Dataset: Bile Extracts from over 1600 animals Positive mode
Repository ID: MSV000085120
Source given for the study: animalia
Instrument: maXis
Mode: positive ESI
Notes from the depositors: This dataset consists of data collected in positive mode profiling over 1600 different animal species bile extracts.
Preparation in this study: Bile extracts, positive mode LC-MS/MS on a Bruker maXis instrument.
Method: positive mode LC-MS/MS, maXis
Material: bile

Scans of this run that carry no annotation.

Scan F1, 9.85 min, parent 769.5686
401.2289 999
769.5672 853
226.9515 845
405.2554 288
402.2285 255
403.2495 239
158.9631 162
362.9174 158
184.0726 102
294.9373 93
371.2451 81
430.9200 70
369.3473 70
404.2443 65

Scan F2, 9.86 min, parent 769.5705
769.5726 999
401.2276 819
226.9510 404
402.2291 219
405.2517 155
403.2455 137
401.1722 126
158.9660 95
294.9338 70
404.2523 52
362.9278 47
387.2368 44
184.0721 41
369.3433 41

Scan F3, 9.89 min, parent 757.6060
757.6010 999
371.2520 820
389.2662 425
372.2622 225
739.6006 217
740.6104 159
226.9511 117
755.5854 114
386.2647 109
390.2369 92
387.2464 91
739.5480 74
347.1858 74
390.2652 67

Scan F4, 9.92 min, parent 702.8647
226.9530 999
158.9667 274
294.9389 116
362.9267 106
369.3534 40
184.0811 37
336.9106 34
243.9407 33
147.1193 30
253.2019 30
281.0504 30
700.5317 29
227.9404 29
430.8974 28

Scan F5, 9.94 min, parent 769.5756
401.2288 999
769.5707 911
226.9499 265
402.2327 260
403.2375 102
362.9279 81
294.9369 47
405.2589 42
371.2532 34
430.9212 32
387.2386 29
158.9647 28
404.2585 24

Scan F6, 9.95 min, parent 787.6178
787.6221 999
419.2758 356
319.1882 150
420.2738 117
318.1801 76
785.6198 75
417.2541 73
184.0764 70
359.2131 65
341.2138 65
403.2465 63
687.5297 59
688.5333 59
387.2482 56

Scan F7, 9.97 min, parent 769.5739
401.2285 999
769.5732 819
226.9527 235
402.2297 217
403.2350 74
362.9259 59
158.9680 45
371.2534 29
405.2669 26
402.1768 22
387.2419 22
405.2459 22
341.2102 20

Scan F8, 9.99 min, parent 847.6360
335.1800 999
845.6547 817
703.5283 768
223.1314 327
477.3171 243
159.0276 231
704.5373 208
200.9530 181
336.1861 177
158.9670 166
369.3452 164
226.9453 156
279.1566 156
479.2979 148

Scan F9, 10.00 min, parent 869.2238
869.2240 999
226.9543 305
200.9536 154
369.3402 92
237.0773 79
158.9631 77
336.9266 69
503.3368 68
355.0639 67
367.3328 66
238.0755 60
504.3462 60
287.0089 57
370.3617 56

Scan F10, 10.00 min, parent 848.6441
848.6550 999
703.5275 918
335.1811 795
704.5323 385
845.6613 303
703.4741 302
226.9531 240
369.3540 236
477.3128 236
223.1286 226
336.1501 221
336.1829 215
159.0273 210
846.6655 186

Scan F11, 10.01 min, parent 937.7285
937.7277 999
226.9474 414
870.2241 235
447.0766 200
869.2343 132
200.9514 125
569.3716 123
541.0974 119
467.0945 110
373.0665 108
278.1950 100
872.2358 96
299.0526 95
870.1642 95

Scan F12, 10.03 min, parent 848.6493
848.6615 999
335.1771 689
703.5192 635
704.5303 357
226.9556 316
845.6756 253
591.4683 207
846.6465 184
336.1834 179
223.1323 163
159.0303 145
216.9200 128
477.3004 124
845.6257 106

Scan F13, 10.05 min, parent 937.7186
937.7267 999
569.3846 484
226.9523 479
430.9085 128
570.3792 115
362.9301 100
227.9592 83
935.7325 79
551.3683 78
216.9256 74
158.9555 73
870.2206 70
268.9523 69
569.2778 67

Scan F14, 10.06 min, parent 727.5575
359.2155 999
685.4362 944
727.5631 762
686.4421 489
360.2189 205
343.2204 163
361.2317 146
226.9495 73
158.9700 69
686.3692 69
685.3203 60
685.2678 52
686.3243 50
320.8654 48

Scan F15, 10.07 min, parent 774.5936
771.5815 999
770.5765 847
401.2283 765
226.9501 706
403.2473 669
774.5891 560
402.2222 421
405.2612 390
772.5739 389
369.3471 312
371.2551 272
200.9511 237
387.2549 218
388.2505 208

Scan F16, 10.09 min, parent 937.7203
937.7143 999
226.9507 281
569.3697 153
158.9582 113
362.9278 98
551.3589 86
570.3380 72
798.6159 68
570.3819 63
430.9176 60
294.9420 57
294.8695 52
739.5851 49
464.9128 44

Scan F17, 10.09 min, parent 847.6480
335.1804 999
703.5239 492
223.1338 359
704.5415 344
845.6605 290
591.4727 266
703.4740 241
847.6423 184
226.9552 173
336.1879 150
159.0269 141
221.1168 138
369.3440 108
158.9688 106

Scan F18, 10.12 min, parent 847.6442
335.1787 999
223.1314 774
703.5261 677
845.6676 483
591.4706 415
704.5469 343
226.9540 288
267.1465 284
477.3163 277
704.5079 185
336.1891 177
159.0254 170
705.5347 138
221.1066 130

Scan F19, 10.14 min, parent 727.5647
359.2184 999
727.5643 546
360.2216 245
685.4311 171
686.4377 93
343.2218 64
361.2239 50
661.5780 33
687.4167 30
687.4500 30
660.5822 29
216.9221 26
226.9515 24
200.9584 20

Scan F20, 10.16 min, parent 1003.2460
1003.2480 999
355.0696 53
357.0673 50
356.0707 39
226.9511 34
429.0807 25
359.0259 23
373.0930 18
299.0662 15
158.9614 15
372.1023 14
371.0982 13
360.0291 13
167.0596 13

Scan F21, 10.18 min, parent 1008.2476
1005.2464 999
1006.2479 740
1004.2457 609
1008.2427 184
1003.2393 69
226.9530 28
1004.0319 25

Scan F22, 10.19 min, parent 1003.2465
1003.2470 999
355.0711 52
226.9544 40
356.0726 28
371.0927 28
299.0580 27
373.0943 23
357.0737 21
372.1021 18
361.0296 16
360.0321 15
158.9667 14
430.0905 14
285.0116 14

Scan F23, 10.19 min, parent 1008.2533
1005.2473 999
1006.2474 791
1004.2488 669
1008.2472 225
1004.1066 76
1003.2445 67
226.9509 45
1006.0364 44
1004.0356 36
430.9161 31
1004.9732 30
362.9340 24

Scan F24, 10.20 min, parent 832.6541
832.6582 999
464.1671 874
463.2995 349
465.1717 228
226.9500 213
445.2831 171
830.6465 161
221.0985 157
446.1436 152
265.1804 141
218.9206 128
633.5257 127
446.2954 123
403.2416 122

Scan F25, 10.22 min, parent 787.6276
787.6225 999
419.2767 737
785.6098 419
417.2595 405
418.2573 216
319.1775 156
184.0726 123
420.2785 112
226.9567 103
341.2012 101
771.5616 94
369.3397 92
686.5174 88
387.2489 81

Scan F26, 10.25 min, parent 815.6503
815.6512 999
447.3061 343
369.2387 160
448.3123 86
429.2971 72
387.2470 69
813.6360 44
370.2405 37
200.9523 26
430.3033 24
388.2553 22
449.3150 20
797.6226 19
270.9809 14

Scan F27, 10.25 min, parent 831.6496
831.6538 999
464.1644 772
463.3021 539
226.9524 480
464.2899 285
445.3093 258
633.5339 185
465.1770 179
335.1783 178
634.5162 169
216.9266 161
703.5331 155
446.1585 134
221.1142 132

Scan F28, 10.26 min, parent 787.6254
787.6206 999
785.6052 580
417.2565 541
419.2762 526
418.2697 218
687.5334 111
226.9506 109
359.2145 105
418.2323 98
319.1862 94
420.2717 93
369.3570 90
633.5220 75
244.9699 70

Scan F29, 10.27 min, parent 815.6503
815.6497 999
447.3066 353
369.2378 125
448.3114 116
387.2467 97
429.2964 74
813.6355 47
370.2451 28
797.6551 26
430.3041 24
445.2910 20
388.2485 18
369.1746 16
200.9532 15

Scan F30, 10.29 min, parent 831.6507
831.6478 999
464.1703 599
226.9519 385
463.3073 358
446.1583 202
829.6356 171
703.5173 157
265.1822 143
465.1612 133
335.1906 130
216.9243 113
464.2925 112
445.2895 101
463.2283 87

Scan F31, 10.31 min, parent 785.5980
417.2567 999
785.6005 821
419.2673 479
418.2522 248
226.9538 177
417.1665 99
420.2620 98
184.0760 73
341.1836 68
319.1839 65
687.5212 65
277.1826 63
403.2446 60
419.1854 56

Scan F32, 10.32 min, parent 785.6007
417.2597 999
785.6028 958
419.2810 318
184.0743 287
417.2021 220
226.9532 217
418.2676 202
341.2054 116
158.9654 103
369.2235 85
359.2217 83
387.2480 74
369.3450 74
420.2815 63

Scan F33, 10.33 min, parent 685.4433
685.4332 999
617.5076 912
618.5172 290
359.0208 284
355.0713 245
239.0960 220
299.0680 143
618.4729 126
431.0934 121
226.9528 113
429.0793 112
243.9402 105
225.0384 98
430.0760 93

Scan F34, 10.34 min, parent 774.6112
226.9512 999
403.2457 992
405.2572 726
774.6025 610
772.6047 550
771.5880 532
387.2508 469
369.3479 334
158.9628 277
402.2403 222
388.2383 206
404.2665 194
362.9210 189
406.2598 180

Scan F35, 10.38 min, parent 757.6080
371.2475 999
757.6116 870
389.2632 537
372.2589 297
755.5998 274
387.2482 258
216.9223 228
618.5054 220
226.9543 203
391.2402 200
739.6082 198
386.2580 196
739.5596 191
158.9616 183

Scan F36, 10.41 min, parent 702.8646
226.9508 999
158.9654 306
369.3482 111
362.9292 68
294.9384 58
227.9532 47
333.2357 42
184.0775 37
319.2233 33
215.1737 29
245.2188 28
123.1265 27
215.1425 25
119.9898 23

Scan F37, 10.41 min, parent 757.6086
371.2567 999
757.6093 887
389.2672 488
387.2491 271
216.9229 220
739.5880 195
372.2640 179
740.6075 179
755.5952 172
391.2498 165
226.9450 164
385.2337 155
184.0739 150
390.2691 124

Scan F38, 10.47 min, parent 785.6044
417.2581 999
785.6033 844
418.2667 244
419.2658 140
184.0723 80
226.9521 75
385.2264 42
687.5446 38
387.2534 37
200.9481 37
341.2081 33
359.2262 32
318.1853 31
369.2360 31

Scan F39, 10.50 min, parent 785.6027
417.2602 999
785.5979 935
418.2642 207
419.2703 125
184.0730 53
335.1891 48
226.9527 40
158.9658 28
385.2299 28
418.1573 28
357.2056 26
417.1265 26
362.9130 23
420.2735 22

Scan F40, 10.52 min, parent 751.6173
383.2750 999
751.6080 865
385.2307 262
384.2847 185
324.2288 171
226.9514 167
386.2414 164
323.2158 163
617.5077 93
216.9244 83
369.3543 77
387.2544 66
617.4700 58
384.2247 55

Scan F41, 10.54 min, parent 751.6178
751.6207 999
383.2781 927
385.2305 353
384.2797 235
323.2188 180
281.1749 165
226.9556 119
386.2357 102
370.3586 75
384.2258 64
387.2466 62
617.4925 61
369.3542 56
709.3599 51

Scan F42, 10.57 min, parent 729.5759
359.2209 999
727.5649 618
343.2195 375
360.2183 338
729.5732 332
685.4288 168
727.4905 127
361.2220 118
711.5582 112
686.4314 100
226.9554 90
712.5924 50
369.3532 49
727.4424 47

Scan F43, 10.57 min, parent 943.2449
943.2443 999
226.9509 203
873.7252 126
430.9139 124
200.9510 112
939.7407 101
357.0595 96
362.9453 89
940.7203 89
873.6678 85
356.0848 68
874.7029 67
158.9689 64
239.0854 63

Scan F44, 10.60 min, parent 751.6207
751.6216 999
383.2755 898
709.3816 357
385.2352 241
710.3933 210
711.3777 208
384.2766 199
323.2196 164
386.2403 88
323.1636 82
712.3904 68
281.1744 63
709.2401 53
226.9477 49

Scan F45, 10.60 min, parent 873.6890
873.6898 999
505.3488 328
226.9516 327
871.6785 267
158.9668 110
427.2784 106
445.2844 103
369.3517 96
870.7125 84
503.3384 72
336.9292 70
506.3495 66
362.9222 63
383.2234 54

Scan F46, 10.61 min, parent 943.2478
943.2522 999
226.9493 256
294.9421 126
430.8893 122
873.6856 100
372.1018 97
875.7122 88
299.0609 86
939.7332 85
429.0943 82
879.7322 75
351.2258 75
939.6561 72
134.9938 71

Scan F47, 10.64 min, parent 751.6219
383.2767 999
751.6240 899
709.3725 341
384.2800 266
385.2349 248
710.3890 200
711.3777 197
323.2183 195
281.1768 79
712.3624 77
387.2574 67
369.3539 46
386.2393 36
383.1385 34

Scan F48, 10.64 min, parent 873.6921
873.6983 999
505.3467 309
871.6804 302
226.9514 164
427.2852 96
445.2838 94
503.3355 82
871.6111 82
369.3474 78
504.3001 70
362.9388 64
506.3627 63
504.3401 63
444.2736 58

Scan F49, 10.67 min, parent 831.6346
464.1700 999
226.9492 431
463.3076 366
464.0970 212
465.1660 210
829.6412 175
216.9216 151
200.9531 128
158.9653 122
362.9272 121
369.3498 120
445.2846 114
446.1220 112
446.1563 112

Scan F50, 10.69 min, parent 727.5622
359.2169 999
727.5646 460
343.2217 200
685.4320 192
360.2183 190
686.4430 89
361.2018 83
685.3734 73
226.9487 62
359.1291 57
711.5613 56
344.2115 40
357.1992 39
158.9691 32

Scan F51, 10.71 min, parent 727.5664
359.2150 999
727.5635 706
360.2174 371
343.2209 233
685.4401 232
686.4496 91
226.9485 90
711.5571 74
361.2215 68
344.2249 63
135.1192 62
358.1890 51
158.9535 41
362.2374 41

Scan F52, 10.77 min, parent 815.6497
815.6512 999
447.3062 427
387.2552 165
813.6210 164
448.3157 142
200.9529 135
445.2919 113
226.9467 111
369.2327 105
270.9733 96
317.1682 71
429.3024 60
370.2324 56
316.1591 53

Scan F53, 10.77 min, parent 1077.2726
1077.2611 999
226.9510 80
355.0705 64
356.0636 41
359.0278 41
357.0714 35
430.9126 34
373.0830 32
431.0879 31
371.0946 27
301.0573 25
430.0850 24
372.0945 22
445.1199 21

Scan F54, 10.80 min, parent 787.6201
787.6172 999
417.2585 802
785.6039 693
419.2739 545
418.2604 208
420.2782 138
226.9533 68
359.2240 60
237.1460 49
785.4667 47
401.2670 47
387.2470 45
205.1221 36
369.2224 35

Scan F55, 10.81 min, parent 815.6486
815.6495 999
447.3005 396
387.2491 141
369.2378 126
445.2901 109
813.6367 109
448.3055 85
270.9724 83
429.3001 73
231.0960 65
317.1671 65
686.5172 62
370.2433 60
200.9513 57

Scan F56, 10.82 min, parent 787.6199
787.6168 999
417.2593 911
785.6041 786
419.2749 708
418.2635 215
420.2774 164
237.1496 103
226.9527 84
265.1786 69
359.2158 67
419.1865 57
421.2844 55
341.2123 49
205.1191 48

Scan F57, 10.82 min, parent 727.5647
359.2184 999
727.5616 615
360.2221 195
343.2225 156
361.2311 115
685.4247 82
686.4306 37
344.2191 28
711.5474 23

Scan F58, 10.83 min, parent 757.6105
757.6139 999
371.2532 650
389.2639 452
739.5909 156
372.2605 126
390.2531 103
216.9261 98
226.9449 89
740.5848 73
369.2340 73
755.5862 65
184.0703 57
388.2501 53
754.5907 47

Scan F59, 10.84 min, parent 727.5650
359.2174 999
727.5597 430
360.2183 218
343.2237 94
361.2340 59
685.4275 49
344.2280 30
686.4375 30
711.5801 22

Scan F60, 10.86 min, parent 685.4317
685.4371 999
619.5200 240
619.4959 190
257.2318 94
369.3520 91
147.1172 90
158.9392 85
158.9635 75
620.5430 72
161.1302 69
173.1385 68
226.9442 64
617.5413 55
